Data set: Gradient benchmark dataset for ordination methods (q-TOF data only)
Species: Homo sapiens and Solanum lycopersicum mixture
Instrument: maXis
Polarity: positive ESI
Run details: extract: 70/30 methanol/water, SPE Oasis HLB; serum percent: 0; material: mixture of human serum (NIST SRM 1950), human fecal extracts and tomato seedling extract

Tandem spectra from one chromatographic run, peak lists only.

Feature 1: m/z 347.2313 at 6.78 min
below 15% | 119.0831,133.1027,135.1177,137.0610,164.0865,166.0972,175.1142,185.1302,191.1086,203.1074,205.1232,206.1228,212.2449,215.1842,245.1543,299.2061
above 15% of base peak | 137.0986,165.0924

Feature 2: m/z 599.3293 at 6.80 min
below 15% | 97.1013,98.9854,107.0863,109.0311,109.1020,121.1047,123.1173,135.1190,149.1346,173.0221,247.2442,261.0390,265.2533,335.0742,341.2977
above 15% of base peak | 155.0117,339.2906,340.2938

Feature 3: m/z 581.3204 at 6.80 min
below 15% | 97.1042,107.0868,109.0975,123.1191,135.1120,149.1350,156.0163,247.2454,265.2575,266.2535,299.0461,317.0602,340.2929,409.2726
above 15% of base peak | 98.9866,121.1032,155.0116,339.2903

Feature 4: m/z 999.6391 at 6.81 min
above 15% of base peak | 187.1500,189.1658,191.1473,191.1792,201.1652,203.1815,235.1339,391.3004,393.3185,409.3104,419.2957,435.2903,437.3055,438.3105,439.3169,453.3017,455.3180,481.2937

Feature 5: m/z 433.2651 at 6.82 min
above 15% of base peak | 125.0266,131.0861,135.0819,135.1248,147.1144,160.0779,161.1349,165.0902,173.1326,175.1109,215.1783,253.1947,331.2252,355.2194,356.2320,373.2357,374.2446,413.3057

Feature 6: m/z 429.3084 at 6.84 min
above 15% of base peak | 145.1017,155.0867,157.1028,159.1171,161.1351,165.0923,173.0993,183.1210,195.1200,199.1493,211.1490,229.1591,267.1756,271.2073,315.2331,393.2775,411.2887,412.2893

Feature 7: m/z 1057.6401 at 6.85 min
above 15% of base peak | 81.0737,113.0589,141.0475,155.0726,173.0789,181.0444,184.0792,187.1157,239.0838,313.2690,349.2403,365.2005

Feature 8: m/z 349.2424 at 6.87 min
above 15% of base peak | 81.0702,91.0543,95.0881,98.9743,105.0731,124.0745,150.0938,165.0909,175.1464,276.0089,281.1792,288.1767,289.2140,347.2592

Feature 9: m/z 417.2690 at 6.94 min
below 15% | 105.0674,109.1007,110.0612,110.0759,125.0186,137.0971,165.9862,175.1111,254.1163,269.1214,282.1492,324.1451
above 15% of base peak | 157.1039,241.1013,296.1571,315.2300,316.2350,399.2466

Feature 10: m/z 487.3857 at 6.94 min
above 15% of base peak | 119.0889,124.9951,147.1177,159.0000,178.0522,184.0765,187.1484,196.0579,217.1285,275.1507,313.2725,314.2828,326.3084,327.1791,349.2382,372.3221,472.2967,485.3217

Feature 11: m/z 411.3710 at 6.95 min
below 15% | 95.0485,98.9760,109.1020,121.1004,135.0817,150.1034,165.0889,173.1390,190.9579,265.1497,307.1601,323.1916,365.1940,411.3719
above 15% of base peak | 149.0973,175.1127,189.1290,203.1440

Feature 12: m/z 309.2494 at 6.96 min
below 15% | 79.0569,94.0740,123.1200,133.1032,147.1157,149.1335,165.0934
above 15% of base peak | 81.0708,91.0550,93.0715,95.0871,96.0885,105.0716,107.0863,109.1028,119.0869,121.1007,135.1190

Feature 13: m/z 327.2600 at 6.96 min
below 15% | 79.0550,81.0707,92.0587,96.0904,117.0714,119.0879,133.1022,135.0473,147.1166,149.1326
above 15% of base peak | 91.0555,93.0712,95.0876,105.0715,107.0867,109.1026,121.1025,135.1189

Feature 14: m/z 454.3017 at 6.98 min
below 15% | 95.0866,98.9855,109.1029,155.0127,173.0220,216.0645,239.2386,257.2478,283.2840,315.2810
above 15% of base peak | 282.2802,313.2747,314.2787

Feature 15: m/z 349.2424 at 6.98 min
above 15% of base peak | 98.9772,105.0724,107.0918,121.1052,134.9960,136.9899,153.0090,157.0056,159.1175,284.1628,285.1690,287.1685,294.1865,306.1904,307.1617,311.1872,323.1889,324.1962

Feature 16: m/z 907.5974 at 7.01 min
below 15% | 120.0812,165.0927,208.0562,216.0646,282.2801,315.2888,342.1836,353.2019,393.2452,394.2387,437.2846,439.1965,454.2327
above 15% of base peak | 313.2740,314.2793,436.2827,454.2941,455.2979

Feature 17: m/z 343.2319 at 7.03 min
below 15% | 79.0563,80.0586,98.9852,157.1040,233.0562,253.2013,288.1488,298.3119
above 15% of base peak | 105.0308,128.9651,144.0862,167.0862,195.0814,223.0771,284.2939,285.2972,325.2213

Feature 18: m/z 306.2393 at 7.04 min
below 15% | 92.0589,94.0750,105.0723,107.0862,113.9663,117.0734,119.0851,120.0904,121.1009,147.1182,159.1187,171.0193,189.1674,213.2416,267.1652
above 15% of base peak | 91.0559,212.2388,304.3014

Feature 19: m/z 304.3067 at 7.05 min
below 15% | 92.0608,93.0723,105.0713,107.0874,119.0867,121.1010,131.0874,133.1043,145.1037,147.1160,149.1359,159.1171,161.1358,189.1658,212.1963
above 15% of base peak | 91.0565,212.2381,213.2438

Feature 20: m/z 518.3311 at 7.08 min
below 15% | 86.0986,125.0018,137.0489,176.9917,184.0774,198.9672,216.9805,314.2770,415.2276,461.2513,478.3345,479.3279,518.3235
above 15% of base peak | 104.1087,146.9833,313.2760,459.2496,460.2541

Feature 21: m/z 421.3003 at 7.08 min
above 15% of base peak | 100.0777,119.0847,133.1071,146.0852,151.0758,157.1051,165.0935,177.0903,184.0767,191.1098,205.1234,265.2189,361.2700,385.3647,386.3409,403.3676,404.3745,419.2733

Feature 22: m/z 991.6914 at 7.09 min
below 15% | 105.1112,185.0788,258.1121,313.2791,459.2488,478.3306,479.3310,496.2310,498.3433,507.2670,510.3609,518.3182,519.3311,599.4330
above 15% of base peak | 104.1079,184.0752,496.3401,497.3456

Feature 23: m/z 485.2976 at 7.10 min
below 15% | 95.0877,98.9859,109.1028,123.1198,149.1006,149.1320,155.0126,173.0239,184.0761,239.2396,247.0592,257.2501,258.2595,315.2794
above 15% of base peak | 313.2751,314.2780

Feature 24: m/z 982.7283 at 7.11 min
below 15% | 155.0717,185.0807,313.2754,460.2577,478.3307,479.3337,496.2441,498.3439,517.3536,518.2450,519.3228,520.3272
above 15% of base peak | 104.1079,184.0747,459.2489,496.3398,497.3459,518.3228

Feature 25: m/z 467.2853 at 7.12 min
below 15% | 98.9842,109.1039,133.1019,147.1189,174.1051,176.1147,187.1467,191.1380,196.0607,203.1467,412.3635
above 15% of base peak | 149.0971,150.1009,155.0120,175.1128,189.1295,190.1339,313.2745

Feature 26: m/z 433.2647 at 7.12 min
above 15% of base peak | 106.0497,137.0617,145.0613,147.1193,149.0971,150.0990,158.0850,163.1474,177.0925,189.1270,199.1480,255.2165,273.2272,280.2640,331.2232,355.2263,373.2344,397.3130

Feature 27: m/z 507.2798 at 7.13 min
below 15% | 98.9890,104.1112,184.0770,190.9691,196.0101,228.9810,353.2701,364.9742,421.2372,433.2319,489.2719,505.3462
above 15% of base peak | 176.9935,195.0059,269.0431,313.2734,314.2751,415.2242

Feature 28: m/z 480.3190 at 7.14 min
below 15% | 83.0890,95.0891,109.1029,121.1007,123.1170,137.0926,144.0821,164.0830,166.0962,168.1274,179.1058,189.1339,205.1237,308.2957,442.3401
above 15% of base peak | 165.0932,339.2892,340.2945

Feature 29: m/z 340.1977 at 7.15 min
below 15% | 84.0814,107.0861,113.0791,119.0876,132.0549,133.1022,159.1200,161.1333,178.1280,180.1344
above 15% of base peak | 103.0563,112.0775,131.0515,138.0939,161.0596,164.1075,179.1322,340.1931

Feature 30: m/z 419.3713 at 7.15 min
below 15% | 93.0718,110.0606,121.1010,122.0630,150.0938,164.1096,383.3400,417.2577
above 15% of base peak | 165.0950,317.1824,328.2653,335.1893,353.2014,356.3300,384.3267,385.3320,401.3518,402.3566

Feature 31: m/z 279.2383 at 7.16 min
below 15% | 79.0536,91.0567,96.0895,119.0879,123.1166,135.1190,147.1179,149.1324,173.1350
above 15% of base peak | 81.0706,93.0705,95.0864,105.0724,107.0854,109.1023,121.1006,131.0872,145.1033

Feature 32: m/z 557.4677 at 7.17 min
above 15% of base peak | 105.0724,109.1025,119.0863,145.1015,147.1196,159.1199,161.1351,173.1337,175.1489,187.1467,197.1339,199.1498,279.2321,317.2477,331.2596,415.3616,521.4378,539.4477

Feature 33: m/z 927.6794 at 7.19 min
below 15% | 317.1808,355.2126,358.2047,372.2088,376.2190,453.2903,596.4022,613.4170,614.4192,615.4212,631.4229,632.4204
above 15% of base peak | 335.1895,336.1929,353.2014,354.2049,371.2098,595.4017

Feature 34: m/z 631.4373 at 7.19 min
below 15% | 184.0709,318.1852,319.2177,320.2375,331.1380,333.1520,333.1748,333.2352,334.2384,336.1514,337.2116,358.2090,371.2184
above 15% of base peak | 317.1771,335.1914,336.1942,353.2017,354.2039

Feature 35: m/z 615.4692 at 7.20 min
below 15% | 165.0961,239.1835,245.2005,295.0600,302.2146,317.1783,317.2041,319.1100,321.2272,335.1886,337.2172,343.2297,344.2333,353.1990,613.4286
above 15% of base peak | 301.2145,319.2254,320.2282

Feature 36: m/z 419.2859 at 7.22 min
below 15% | 184.0727,196.0616,252.1852,255.2093,330.2798
above 15% of base peak | 137.0994,165.0903,178.0549,240.1024,317.1816,317.2628,335.1904,341.2468,353.1983,383.3428,384.3274,401.3542,417.2660

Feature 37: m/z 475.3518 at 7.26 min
below 15% | 109.0687,132.0458,149.0937,149.1369,153.0467,166.0949,168.1127,177.0919,179.0536,189.1260,439.3212,473.3128
above 15% of base peak | 165.0924,178.0515,196.0607,203.1056,205.1222,472.3014

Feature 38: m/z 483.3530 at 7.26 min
above 15% of base peak | 93.0714,96.0814,125.0300,135.1176,147.1180,159.1178,161.1283,165.0943,166.0932,173.1060,189.0933,189.1697,224.1042,251.1070,313.2733,323.1607,339.2853

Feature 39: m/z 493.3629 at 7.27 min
below 15% | 95.0844,104.1077,109.1022,149.0959,175.1124,175.1436,179.0738,189.0939,189.1244,191.1151,196.0642
above 15% of base peak | 165.0918,166.0950,177.0922,184.0750,203.1062,205.1243,439.3230

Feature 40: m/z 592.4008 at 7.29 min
below 15% | 95.0606,112.0852,115.0888,133.0989,139.0935,157.0991,158.0835,182.0953,199.1215,200.1073,218.1361,242.1639,261.1044,273.1505,286.1546,301.1481,320.1389
above 15% of base peak | 217.1307

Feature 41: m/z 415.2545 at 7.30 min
below 15% | 107.0835,109.1049,145.1063,147.1166,153.1322,159.1214,163.1059,163.1507,165.0945,175.1158,187.1533,189.1676,271.2110,397.3127
above 15% of base peak | 313.2136,314.2198,337.2162,355.2282

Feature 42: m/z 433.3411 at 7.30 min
below 15% | 121.1034,133.1014,187.1512,201.1656
above 15% of base peak | 147.1189,159.1171,161.1339,173.1342,175.1500,189.1660,253.1965,255.2173,271.2102,283.2426,284.2484,289.2181,290.2184,301.2548

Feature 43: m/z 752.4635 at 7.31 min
below 15% | 116.0160,130.0486,162.0233,166.1016,179.1091,180.0532,205.1248,245.0598,291.0690,309.0955,310.0957,426.3517,427.3575,428.3629
above 15% of base peak | 165.0929,179.0504,233.0608,308.0932

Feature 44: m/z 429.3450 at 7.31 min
below 15% | 135.0810,137.0597,147.1193,149.0988,157.1066,159.0853,175.1147,178.0953,187.1456,411.2949
above 15% of base peak | 151.0765,165.0933,176.0851,177.0933,191.1089,192.1156,205.1251,206.1278

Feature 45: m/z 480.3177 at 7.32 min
below 15% | 95.0877,98.9836,109.1022,135.1196,137.0964,144.0845,149.1359,155.0099,166.0948,173.0226,205.1254,216.0650,265.2561,309.2985
above 15% of base peak | 165.0929,308.2969,339.2902,340.2934

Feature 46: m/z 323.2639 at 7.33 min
below 15% | 81.0711,95.0868,105.0697,107.0858,108.0877,109.0692,119.0862,121.1024,123.1177,133.1051,135.1181,147.1170,149.0999,149.1341,152.1167,173.1316,179.1471
above 15% of base peak | 151.1142

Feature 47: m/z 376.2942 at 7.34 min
below 15% | 95.0507,107.0482,109.1010,121.1068,124.0483,131.0474,133.0640,137.0605,145.0633,150.0655,163.0777,177.0929,221.1575,266.2457,285.1897
above 15% of base peak | 123.0449,149.0606,303.1972

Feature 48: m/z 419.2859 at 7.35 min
below 15% | 91.0547,137.1322,159.1222,161.0969,165.0942,173.1341,201.1752,215.1804,219.1738,270.1351,273.2218,283.1494,307.2002,343.1890
above 15% of base peak | 107.0870,161.1367,359.2563,360.2538

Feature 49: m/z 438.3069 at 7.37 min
below 15% | 98.0977,98.9900,109.1042,155.0121,158.0954,160.0973,175.0952,175.1184,267.2261,284.2595,285.3015,286.3019,364.2572,420.2921,438.3044
above 15% of base peak | 266.2861,267.2895,284.2963

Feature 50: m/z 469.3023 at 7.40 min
below 15% | 107.0875,109.1016,145.1061,149.0980,161.1335,173.0253,173.1364,175.1518,187.1483,189.1296,189.1659,201.1624,205.1600,229.0501,409.3524,467.2881
above 15% of base peak | 98.9860,155.0124

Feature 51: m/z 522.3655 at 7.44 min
below 15% | 86.0976,125.0011,185.0781,258.1114,339.2904,504.3449
above 15% of base peak | 104.1082,184.0752

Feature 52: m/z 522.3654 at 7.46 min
below 15% | 86.0978,125.0015,185.0786,258.1123,339.2911,504.3462
above 15% of base peak | 104.1086,184.0754

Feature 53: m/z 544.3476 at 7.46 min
below 15% | 86.0989,105.1123,176.9940,184.0744,216.9814,240.1015,339.2229,340.2945,441.2408,475.2151,487.2698,504.3447,505.3528
above 15% of base peak | 104.1087,146.9833,339.2899,485.2650,486.2681

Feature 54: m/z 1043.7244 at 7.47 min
below 15% | 104.1083,185.0780,504.3464,505.3503,524.3626,536.3723,625.4573
above 15% of base peak | 184.0753,522.3561,523.3594

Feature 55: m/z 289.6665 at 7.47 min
above 15% of base peak | 104.1057,109.1036,124.9995,135.1205,184.0755,188.9270,196.9275,214.9417,229.9909,231.9303,232.9545,237.9949,240.1016,252.9576,256.0027,258.0144,272.9943,274.0175

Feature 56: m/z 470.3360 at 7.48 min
above 15% of base peak | 85.0293,91.0536,98.9857,117.0713,119.0855,131.0867,133.0990,135.1196,141.0734,143.0876,144.1017,145.1021,155.0113,155.0863,183.0659,189.1657,327.2910,425.3444

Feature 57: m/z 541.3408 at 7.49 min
below 15% | 86.0974,145.0867,184.0745,216.9824,240.1043,339.2235,379.3104,441.2399,475.2101,486.2702,504.2808,504.3445,505.3424
above 15% of base peak | 104.1086,144.0830,146.9836,339.2910,485.2652

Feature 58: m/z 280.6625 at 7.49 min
below 15% | 86.0959,112.9914,131.0034,149.0142,154.9448,162.9480,185.0779,198.9685,210.9722,240.1089
above 15% of base peak | 104.1081,125.0014,136.9324,172.9548,184.0760,190.9633,216.9805,228.9810

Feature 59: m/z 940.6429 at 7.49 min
below 15% | 86.0979,105.1116,184.0752,339.2889,340.2915,429.3049,504.3431,523.3606,524.3629,544.2555,546.3422,593.2597
above 15% of base peak | 104.1083,485.2645,486.2711,522.3548,544.3384,545.3420

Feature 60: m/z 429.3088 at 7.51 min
above 15% of base peak | 121.0663,145.1031,165.1289,173.0982,181.1239,185.1339,187.1501,199.1498,229.1603,249.1651,267.1769,285.1862,295.2081,297.2230,315.2328,393.2793,411.2895,412.2925

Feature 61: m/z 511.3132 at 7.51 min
below 15% | 93.0721,95.0877,97.1035,98.9853,107.0875,109.1042,121.1019,135.1187,149.1338,155.0119,173.0235,184.0741,247.0618,247.2421,265.2519,341.2935
above 15% of base peak | 339.2904,340.2931

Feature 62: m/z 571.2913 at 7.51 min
below 15% | 311.1508
above 15% of base peak | 112.0766,192.1036,201.0543,225.0549,251.0713,255.0678,310.1440,319.0948,336.1627,338.1423,339.1447,345.1144,373.1071,401.1034,458.1954,486.1920,487.1961

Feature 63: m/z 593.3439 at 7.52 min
below 15% | 97.1014,167.0942,181.1080,273.1611,299.1460,303.1601,309.1338,326.1458,466.2412,467.2414,475.2198,513.2628,531.2644,591.3853
above 15% of base peak | 180.1022,301.1552,302.1596,308.1255

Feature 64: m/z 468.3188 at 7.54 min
below 15% | 95.0898,105.0751,123.1196,129.0712,131.0878,133.1022,144.1048,147.1184,149.1352,161.1373,173.0212,173.1326,229.0513,296.2952,328.2933
above 15% of base peak | 98.9857,155.0125,327.2907

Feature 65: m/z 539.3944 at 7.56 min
below 15% | 139.0816,145.0846,165.0963,217.1951,219.2098,236.2380,237.2453,238.1485,248.2390,351.1681,380.2895,380.3235,390.3056,408.3130,409.3105,539.3936
above 15% of base peak | 144.0822,379.3140

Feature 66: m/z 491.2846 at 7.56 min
below 15% | 109.1025,116.0732,117.0768,135.1207,137.0490,147.1216,155.0122,156.0457,246.9982,339.2919,399.2263,428.3269
above 15% of base peak | 165.0919,176.9936,195.0045,202.0564,219.0811,251.0287

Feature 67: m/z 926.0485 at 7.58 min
below 15% | 211.1463
above 15% of base peak | 143.1214,171.1151,183.1509,203.1398,242.1528,274.0878,341.2166,343.1422,371.1398,456.2291,484.2236,485.2272,597.3082,598.3083,668.3472,669.3453,739.3814

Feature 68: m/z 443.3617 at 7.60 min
below 15% | 95.0886,107.0878,109.1035,121.1024,151.0794,175.1161,177.0926,189.0918,189.1674,191.1138,203.1033,203.1925,231.1447,425.3391
above 15% of base peak | 149.0970,165.0932,166.0960,205.1246

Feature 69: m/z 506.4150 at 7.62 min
below 15% | 86.1020,105.0923,105.1120,133.1068,135.1171,137.0589,149.1351,165.0900,184.0793,190.9601,351.2226,451.2073,462.4178,503.3656,504.3493,504.3841
above 15% of base peak | 104.1082,132.1035

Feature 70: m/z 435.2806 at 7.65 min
below 15% | 109.1003,133.1013,145.1044,147.1188,151.0764,159.1216,161.1340,163.0774,182.0603,191.1083,415.3182
above 15% of base peak | 137.0614,173.1342,177.0906,255.2119,256.2179,273.2214,274.2254

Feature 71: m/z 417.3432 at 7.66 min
below 15% | 95.0888,109.1016,135.1169,149.0989,151.0797,165.0919,178.0990,189.0961,192.1089,213.0480,216.1474,351.1797
above 15% of base peak | 137.0621,163.0770,177.0928,191.1097,255.2084,415.2460

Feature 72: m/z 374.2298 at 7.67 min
below 15% | 93.0715,117.0597,120.0852,147.1179,213.1471,216.1230,227.1532,229.1652,242.1376,258.1713,344.1862,372.2013
above 15% of base peak | 130.0665,227.1201,241.1360,245.1663,246.1700,257.1642

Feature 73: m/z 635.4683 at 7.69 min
below 15% | 165.0916,209.0753,243.0960,245.0831,261.1013,317.2048,319.1950,321.2403,335.2297,338.1717,338.2056,339.1986,353.1755,357.2250,378.2371
above 15% of base peak | 337.2075,355.2183,356.2200

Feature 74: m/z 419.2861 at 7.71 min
below 15% | 107.0893,125.0222,163.0772,314.2116,315.2343,321.1384,342.2480,351.1862
above 15% of base peak | 109.1023,137.0593,177.0927,215.1818,317.2448,333.1743,357.2401,359.2576,401.2699,417.2634
